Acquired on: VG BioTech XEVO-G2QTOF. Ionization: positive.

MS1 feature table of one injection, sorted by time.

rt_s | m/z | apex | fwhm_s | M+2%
478 | 986.589 | 7.4e2 | 2 | -
478 | 286.188 | 6.6e2 | 3 | -
478 | 123.080 | 5.4e2 | 3 | -
478 | 170.089 | 4.8e2 | 4 | -
478 | 980.507 | 6.2e2 | 3 | -
478 | 275.610 | 5.7e2 | 2 | -
478 | 958.564 | 6.5e2 | 2 | -
478 | 435.253 | 6.6e2 | 2 | -
478 | 489.308 | 6.1e2 | 2 | -
478 | 184.986 | 5.0e2 | 4 | -
478 | 987.595 | 5.9e2 | 1 | -
479 | 296.121 | 7.7e2 | 3 | -
479 | 979.517 | 6.6e2 | 1 | -
479 | 510.239 | 5.5e2 | 1 | -
479 | 943.535 | 4.9e2 | 1 | -
479 | 516.332 | 1.3e3 | 2 | -
480 | 488.296 | 1.2e3 | 1 | -
482 | 139.988 | 4.9e2 | 5 | -
486 | 449.228 | 1.4e3 | 0 | -
486 | 183.080 | 1.3e3 | 2 | -
486 | 267.179 | 5.7e2 | 1 | -
487 | 184.986 | 5.2e2 | 5 | -
487 | 450.235 | 1.5e3 | 4 | -
488 | 467.241 | 1.1e3 | 1 | -
489 | 431.221 | 8.6e2 | 4 | -
489 | 419.265 | 5.9e2 | 1 | -
489 | 437.269 | 1.5e3 | 3 | 6
489 | 467.237 | 1.0e3 | 1 | -
489 | 472.305 | 9.4e2 | 2 | -
489 | 269.194 | 5.1e2 | 2 | -
489 | 500.339 | 6.9e2 | 1 | -
489 | 267.180 | 4.9e2 | 2 | -
490 | 419.257 | 6.5e2 | 3 | -
490 | 267.173 | 7.1e2 | 3 | -
490 | 269.188 | 5.2e2 | 1 | -
490 | 486.283 | 9.4e2 | 1 | -
490 | 469.283 | 5.0e2 | 0 | -
491 | 498.321 | 1.4e3 | 4 | -
491 | 265.158 | 8.3e2 | 3 | -
491 | 472.315 | 6.0e2 | 1 | -
491 | 469.267 | 6.0e2 | 1 | -
491 | 451.244 | 5.0e2 | 3 | -
491 | 436.254 | 7.5e2 | 3 | -
491 | 491.220 | 1.0e3 | 3 | 22
491 | 436.262 | 6.1e2 | 1 | -
491 | 169.086 | 6.1e2 | 4 | -
491 | 514.316 | 1.1e3 | 1 | -
491 | 449.232 | 1.0e3 | 1 | -
491 | 470.288 | 1.6e3 | 4 | -
491 | 486.285 | 1.6e3 | 4 | -
492 | 283.170 | 1.6e3 | 3 | -
492 | 272.107 | 4.9e2 | 2 | -
492 | 514.321 | 9.7e2 | 1 | 10
492 | 487.288 | 7.6e2 | 4 | -
492 | 234.192 | 7.2e2 | 1 | -
492 | 515.253 | 5.8e2 | 1 | -
492 | 471.287 | 5.4e2 | 2 | -
492 | 525.246 | 1.6e3 | 3 | -
493 | 504.311 | 7.4e2 | 2 | -
493 | 308.228 | 4.9e2 | 3 | -
493 | 504.319 | 7.7e2 | 2 | -
493 | 514.315 | 8.3e2 | 2 | -
493 | 265.156 | 6.6e2 | 1 | -
493 | 251.202 | 6.2e2 | 2 | 21
493 | 515.248 | 5.8e2 | 2 | -
494 | 471.285 | 4.9e2 | 1 | -
494 | 184.984 | 6.7e2 | 2 | -
494 | 504.318 | 6.3e2 | 1 | -
494 | 525.241 | 7.5e2 | 1 | -
494 | 269.192 | 6.7e2 | 3 | -
495 | 469.268 | 5.8e2 | 1 | -
495 | 111.521 | 4.9e2 | 1 | -
496 | 267.175 | 5.5e2 | 2 | -
497 | 470.293 | 6.8e2 | 1 | -
499 | 184.985 | 5.3e2 | 7 | -
501 | 111.521 | 5.6e2 | 1 | -
503 | 350.173 | 4.9e2 | 1 | -
503 | 715.328 | 9.4e2 | 1 | -
503 | 90.505 | 5.2e2 | 1 | -
503 | 368.148 | 9.3e2 | 3 | -
504 | 497.311 | 1.3e3 | 3 | -
504 | 659.359 | 7.7e2 | 3 | -
504 | 335.257 | 1.4e3 | 4 | -
504 | 368.651 | 5.8e2 | 1 | -
504 | 354.271 | 1.7e3 | 3 | -
504 | 498.316 | 5.8e2 | 1 | -
505 | 279.232 | 5.3e2 | 1 | -
505 | 142.122 | 5.0e2 | 1 | -
508 | 417.245 | 6.3e2 | 1 | -
509 | 335.254 | 6.4e2 | 1 | -
509 | 477.287 | 5.0e2 | 2 | -
509 | 335.260 | 6.9e2 | 3 | -
510 | 417.242 | 6.5e2 | 1 | -
510 | 477.281 | 8.2e2 | 2 | -
510 | 435.254 | 5.7e2 | 2 | -
511 | 498.320 | 8.5e2 | 2 | -
511 | 111.521 | 5.8e2 | 2 | -
512 | 335.256 | 5.2e2 | 2 | -
512 | 267.172 | 5.1e2 | 1 | -
513 | 498.309 | 4.9e2 | 2 | -
514 | 184.986 | 6.9e2 | 4 | -
515 | 519.315 | 7.5e2 | 1 | -
517 | 142.122 | 5.0e2 | 5 | -
517 | 184.985 | 8.1e2 | 9 | -
517 | 139.988 | 5.0e2 | 6 | -
519 | 469.265 | 6.0e2 | 1 | -
520 | 469.258 | 6.6e2 | 4 | -
521 | 111.521 | 5.5e2 | 4 | -
525 | 184.988 | 6.5e2 | 2 | -
527 | 142.123 | 5.0e2 | 3 | -
528 | 111.521 | 4.8e2 | 2 | -
530 | 235.205 | 5.6e2 | 4 | -
534 | 90.505 | 6.4e2 | 1 | -
537 | 142.122 | 6.6e2 | 6 | -
538 | 945.362 | 5.5e2 | 2 | -
539 | 184.982 | 5.2e2 | 1 | -
540 | 90.506 | 5.8e2 | 3 | -
540 | 139.988 | 5.8e2 | 9 | -
541 | 111.521 | 5.6e2 | 3 | -
541 | 184.986 | 6.5e2 | 10 | -
544 | 337.277 | 8.1e2 | 1 | -
545 | 337.274 | 1.5e3 | 4 | -
547 | 284.333 | 5.2e2 | 1 | -
547 | 240.099 | 4.8e2 | 3 | -
548 | 452.235 | 6.9e2 | 1 | -
548 | 288.632 | 7.8e2 | 2 | -
548 | 452.245 | 8.5e2 | 2 | -
549 | 288.635 | 7.7e2 | 1 | -
549 | 412.212 | 6.7e2 | 3 | -
549 | 452.235 | 8.6e2 | 1 | -
549 | 184.073 | 6.7e2 | 3 | -
549 | 288.631 | 6.6e2 | 1 | -
550 | 452.241 | 6.5e2 | 2 | -
550 | 498.311 | 5.3e2 | 1 | -
550 | 560.384 | 7.0e2 | 1 | -
551 | 286.126 | 7.0e2 | 3 | -
551 | 184.985 | 5.2e2 | 3 | -
551 | 90.505 | 5.1e2 | 2 | -
551 | 279.232 | 7.9e2 | 4 | -
551 | 243.211 | 1.2e3 | 2 | -
551 | 543.283 | 8.1e2 | 1 | -
552 | 262.226 | 8.3e2 | 3 | -
552 | 554.274 | 8.5e2 | 1 | -
552 | 532.347 | 1.4e3 | 4 | -
552 | 560.384 | 7.4e2 | 1 | -
552 | 111.521 | 5.2e2 | 2 | -
552 | 543.276 | 5.5e2 | 1 | -
553 | 533.358 | 5.1e2 | 2 | -
553 | 498.313 | 5.0e2 | 2 | -
553 | 286.124 | 7.4e2 | 1 | -
553 | 139.988 | 5.2e2 | 2 | -
554 | 184.988 | 5.3e2 | 1 | -
555 | 520.334 | 6.4e2 | 2 | -
555 | 354.268 | 6.1e2 | 2 | -
555 | 184.985 | 6.7e2 | 3 | -
556 | 261.220 | 5.2e2 | 1 | -
557 | 90.505 | 4.9e2 | 2 | -
557 | 184.981 | 5.7e2 | 3 | -
557 | 142.122 | 5.0e2 | 1 | -
557 | 353.273 | 7.0e2 | 1 | -
558 | 520.344 | 7.7e2 | 1 | -
559 | 111.522 | 5.7e2 | 1 | -
559 | 184.986 | 7.8e2 | 2 | -
559 | 520.341 | 1.5e3 | 5 | -
559 | 139.988 | 5.8e2 | 5 | -
561 | 90.505 | 5.0e2 | 4 | -
564 | 623.256 | 5.3e2 | 2 | -
574 | 142.123 | 7.1e2 | 5 | -
576 | 90.506 | 6.9e2 | 2 | -
576 | 184.985 | 8.5e2 | 19 | -
576 | 354.408 | 8.1e2 | 5 | -
580 | 184.986 | 7.3e2 | 2 | -
580 | 90.506 | 5.6e2 | 3 | -
582 | 184.985 | 9.3e2 | 4 | -
587 | 139.986 | 6.0e2 | 1 | -
591 | 184.986 | 8.1e2 | 3 | -
591 | 496.344 | 5.2e2 | 2 | -
598 | 522.361 | 6.1e2 | 1 | -
600 | 90.506 | 6.3e2 | 1 | -
600 | 90.507 | 5.3e2 | 1 | -
602 | 659.225 | 5.4e2 | 1 | -
602 | 674.220 | 5.6e2 | 2 | -
602 | 643.241 | 1.3e3 | 2 | -
602 | 691.227 | 6.7e2 | 2 | -
602 | 621.277 | 5.1e2 | 2 | -
602 | 673.214 | 1.0e3 | 3 | -
602 | 669.255 | 5.9e2 | 1 | -
602 | 621.266 | 5.7e2 | 2 | -
603 | 658.233 | 5.3e2 | 2 | -
603 | 675.225 | 7.8e2 | 3 | -
603 | 674.230 | 4.9e2 | 1 | -
603 | 657.206 | 8.0e2 | 2 | -
604 | 637.267 | 5.0e2 | 1 | -
604 | 90.508 | 5.5e2 | 1 | -
606 | 184.985 | 1.2e3 | 8 | -
606 | 111.521 | 6.6e2 | 5 | -
606 | 149.023 | 9.0e2 | 3 | -
610 | 90.506 | 6.6e2 | 2 | -
610 | 283.263 | 5.5e2 | 2 | -
610 | 111.521 | 5.3e2 | 2 | -
611 | 139.987 | 7.8e2 | 10 | -
611 | 184.981 | 5.4e2 | 1 | -
612 | 90.505 | 5.4e2 | 3 | -
615 | 90.507 | 6.1e2 | 2 | -
616 | 283.261 | 6.1e2 | 1 | -
618 | 142.120 | 5.7e2 | 1 | -
619 | 283.263 | 7.2e2 | 8 | -
619 | 142.123 | 8.1e2 | 12 | -
621 | 283.266 | 8.1e2 | 3 | -
622 | 283.263 | 8.1e2 | 1 | -
622 | 184.982 | 5.5e2 | 1 | -
622 | 139.986 | 5.5e2 | 1 | -
623 | 623.253 | 5.0e2 | 4 | -
623 | 283.262 | 5.0e2 | 2 | -
625 | 139.988 | 7.6e2 | 7 | -
628 | 173.131 | 6.0e2 | 1 | -
628 | 90.506 | 8.0e2 | 5 | -
630 | 283.263 | 7.0e2 | 2 | -
631 | 639.246 | 8.5e2 | 2 | -
633 | 223.987 | 5.4e2 | 2 | -
634 | 475.378 | 8.0e2 | 2 | -
634 | 283.265 | 5.5e2 | 0 | -
636 | 283.264 | 6.3e2 | 3 | -
637 | 623.251 | 9.0e2 | 3 | -
639 | 283.262 | 5.6e2 | 3 | -
639 | 223.988 | 4.9e2 | 2 | -
642 | 283.264 | 5.4e2 | 2 | -
642 | 224.164 | 4.9e2 | 1 | -
642 | 283.261 | 6.1e2 | 1 | -
643 | 609.268 | 6.6e2 | 1 | -
643 | 184.985 | 1.1e3 | 7 | -
644 | 113.016 | 6.4e2 | 3 | -
644 | 90.506 | 7.4e2 | 1 | -
645 | 139.987 | 8.6e2 | 10 | -
645 | 111.521 | 8.1e2 | 6 | -
647 | 224.163 | 5.3e2 | 4 | -
647 | 337.272 | 8.5e2 | 7 | -
648 | 636.254 | 5.8e2 | 2 | -
648 | 1213.508 | 6.4e2 | 1 | 48
649 | 637.279 | 8.2e2 | 2 | -
649 | 1214.504 | 6.0e2 | 1 | -
649 | 637.247 | 7.6e2 | 1 | -
649 | 1213.488 | 5.9e2 | 2 | -
649 | 609.261 | 1.6e3 | 4 | -
650 | 637.264 | 1.7e3 | 5 | -
650 | 636.263 | 6.0e2 | 1 | -
652 | 570.601 | 5.0e2 | 1 | -
652 | 636.245 | 5.7e2 | 1 | -
652 | 570.596 | 7.3e2 | 1 | -
653 | 284.268 | 5.3e2 | 3 | -
653 | 268.269 | 9.3e2 | 1 | -
653 | 621.265 | 9.6e2 | 1 | -
653 | 153.128 | 6.5e2 | 2 | -
653 | 181.120 | 5.0e2 | 0 | -
653 | 547.356 | 5.5e2 | 4 | -
653 | 149.932 | 1.1e3 | 1 | -
653 | 606.237 | 1.0e3 | 1 | -
653 | 608.248 | 9.4e2 | 1 | -
653 | 281.249 | 8.4e2 | 1 | -
653 | 255.231 | 6.4e2 | 6 | -
654 | 268.273 | 1.1e3 | 3 | -
654 | 639.285 | 9.0e2 | 3 | -
654 | 526.431 | 5.5e2 | 3 | -
654 | 297.242 | 6.0e2 | 4 | -
654 | 482.404 | 6.0e2 | 3 | -
654 | 223.988 | 4.9e2 | 2 | -
654 | 465.381 | 5.2e2 | 5 | -
654 | 639.274 | 6.8e2 | 2 | -
656 | 622.279 | 1.3e3 | 3 | 12
656 | 459.305 | 7.4e2 | 2 | -
656 | 249.257 | 6.8e2 | 6 | -
656 | 110.019 | 6.7e2 | 3 | -
656 | 153.128 | 5.1e2 | 3 | -
656 | 620.267 | 1.2e3 | 3 | -
656 | 377.326 | 1.0e3 | 7 | -
656 | 609.271 | 9.8e2 | 3 | -
656 | 255.234 | 6.4e2 | 2 | -
656 | 591.274 | 5.5e2 | 2 | -
656 | 599.401 | 8.6e2 | 3 | -
656 | 280.231 | 6.1e2 | 1 | -
656 | 633.424 | 5.2e2 | 1 | -
656 | 181.122 | 1.4e3 | 5 | -
656 | 617.416 | 1.1e3 | 2 | -
656 | 167.105 | 4.9e2 | 2 | -
656 | 273.633 | 4.8e2 | 3 | -
656 | 614.479 | 4.9e2 | 3 | -
657 | 616.416 | 8.6e2 | 1 | -
657 | 592.267 | 7.4e2 | 3 | -
657 | 413.310 | 5.8e2 | 1 | -
657 | 539.457 | 5.7e2 | 1 | -
657 | 570.460 | 5.4e2 | 1 | -
657 | 505.285 | 5.0e2 | 2 | -
657 | 599.409 | 1.3e3 | 2 | -
657 | 505.294 | 9.0e2 | 3 | -
657 | 615.405 | 7.5e2 | 1 | -
657 | 608.268 | 7.1e2 | 3 | -
657 | 432.320 | 5.4e2 | 1 | -
657 | 547.361 | 4.9e2 | 5 | -
657 | 381.242 | 5.8e2 | 3 | -
657 | 633.416 | 5.7e2 | 2 | -
657 | 609.274 | 8.5e2 | 1 | -
657 | 526.432 | 5.5e2 | 1 | -
657 | 383.259 | 6.4e2 | 2 | -
657 | 413.303 | 6.2e2 | 3 | -
657 | 171.148 | 6.1e2 | 5 | -
657 | 503.326 | 5.2e2 | 1 | -
657 | 135.082 | 5.2e2 | 3 | -
657 | 512.398 | 8.4e2 | 2 | -
657 | 467.335 | 5.0e2 | 2 | -
657 | 493.390 | 1.3e3 | 3 | -
657 | 459.310 | 6.9e2 | 1 | -
657 | 449.328 | 6.5e2 | 2 | -
657 | 458.368 | 6.0e2 | 2 | -
657 | 421.351 | 5.5e2 | 2 | -
657 | 620.261 | 1.2e3 | 6 | -
657 | 605.280 | 8.3e2 | 1 | -
657 | 591.391 | 4.9e2 | 1 | -
657 | 432.314 | 6.4e2 | 1 | -
657 | 144.984 | 6.2e2 | 1 | -
657 | 494.387 | 5.1e2 | 3 | -
658 | 615.412 | 5.8e2 | 1 | -
658 | 503.335 | 5.9e2 | 6 | -
658 | 653.302 | 1.2e3 | 2 | -
658 | 607.269 | 8.1e2 | 2 | -
658 | 432.321 | 6.7e2 | 1 | -
658 | 476.386 | 1.0e3 | 1 | -
658 | 149.023 | 1.0e3 | 7 | -
658 | 284.266 | 1.2e3 | 6 | -
658 | 606.273 | 4.9e2 | 2 | -
659 | 654.296 | 6.5e2 | 1 | -
659 | 459.306 | 8.9e2 | 3 | -
659 | 482.406 | 7.5e2 | 4 | -
659 | 605.275 | 7.2e2 | 2 | -
659 | 415.282 | 4.9e2 | 1 | -
659 | 153.126 | 5.2e2 | 3 | -
659 | 439.358 | 4.9e2 | 1 | -
659 | 669.293 | 1.3e3 | 3 | -
659 | 438.378 | 5.7e2 | 3 | -
659 | 608.297 | 5.3e2 | 1 | -
659 | 333.300 | 5.0e2 | 4 | -
659 | 654.260 | 1.1e3 | 2 | -
659 | 652.255 | 5.6e2 | 2 | -
659 | 654.269 | 1.2e3 | 2 | -
659 | 492.403 | 8.8e2 | 2 | -
659 | 520.439 | 7.0e2 | 1 | -
659 | 338.335 | 6.0e2 | 1 | -
659 | 179.071 | 6.0e2 | 1 | -
659 | 591.271 | 9.3e2 | 1 | -
659 | 466.354 | 5.6e2 | 2 | -
660 | 487.284 | 8.8e2 | 2 | 14
660 | 513.333 | 1.3e3 | 2 | -
660 | 169.086 | 9.0e2 | 3 | -
660 | 670.292 | 5.5e2 | 1 | -
660 | 284.267 | 8.6e2 | 1 | -
660 | 608.287 | 9.4e2 | 3 | -
660 | 492.410 | 5.4e2 | 1 | -
660 | 675.220 | 9.1e2 | 2 | -
660 | 710.200 | 5.8e2 | 1 | -
660 | 520.428 | 5.2e2 | 1 | -
660 | 149.027 | 4.9e2 | 1 | -
661 | 675.230 | 8.4e2 | 2 | -
661 | 622.270 | 6.7e2 | 1 | -
661 | 225.169 | 5.8e2 | 2 | -
661 | 279.231 | 5.2e2 | 4 | -
661 | 693.177 | 9.7e2 | 2 | -
661 | 284.269 | 5.3e2 | 1 | -
661 | 609.291 | 4.8e2 | 2 | -
661 | 731.136 | 7.5e2 | 1 | -
661 | 607.286 | 5.0e2 | 2 | -
661 | 794.249 | 1.5e3 | 3 | -
661 | 693.186 | 7.7e2 | 1 | -
661 | 710.207 | 7.2e2 | 1 | -
661 | 777.251 | 1.5e3 | 2 | -
661 | 622.282 | 1.2e3 | 1 | -
661 | 273.633 | 5.7e2 | 3 | -
661 | 525.223 | 5.6e2 | 1 | -
662 | 605.289 | 6.1e2 | 1 | -
662 | 240.159 | 5.8e2 | 1 | -
662 | 281.247 | 1.6e3 | 6 | -
662 | 605.279 | 1.1e3 | 3 | -
662 | 273.131 | 1.2e3 | 4 | -
662 | 225.166 | 4.8e2 | 1 | -
662 | 171.148 | 9.7e2 | 4 | -
662 | 620.270 | 7.2e2 | 1 | -
662 | 605.266 | 8.9e2 | 2 | -
662 | 669.295 | 7.0e2 | 1 | 28
663 | 638.257 | 1.4e3 | 1 | -
663 | 654.294 | 8.3e2 | 2 | -
663 | 653.309 | 1.2e3 | 1 | -
663 | 620.257 | 5.2e2 | 1 | -
663 | 171.151 | 5.2e2 | 2 | -
663 | 135.080 | 7.0e2 | 9 | -
663 | 612.283 | 6.8e2 | 1 | -
663 | 591.262 | 6.7e2 | 1 | -
663 | 612.296 | 5.2e2 | 1 | -
663 | 273.635 | 4.8e2 | 1 | -
664 | 612.276 | 6.8e2 | 1 | -
664 | 669.301 | 6.4e2 | 1 | -
664 | 283.265 | 1.5e3 | 2 | -
664 | 622.266 | 1.2e3 | 2 | -
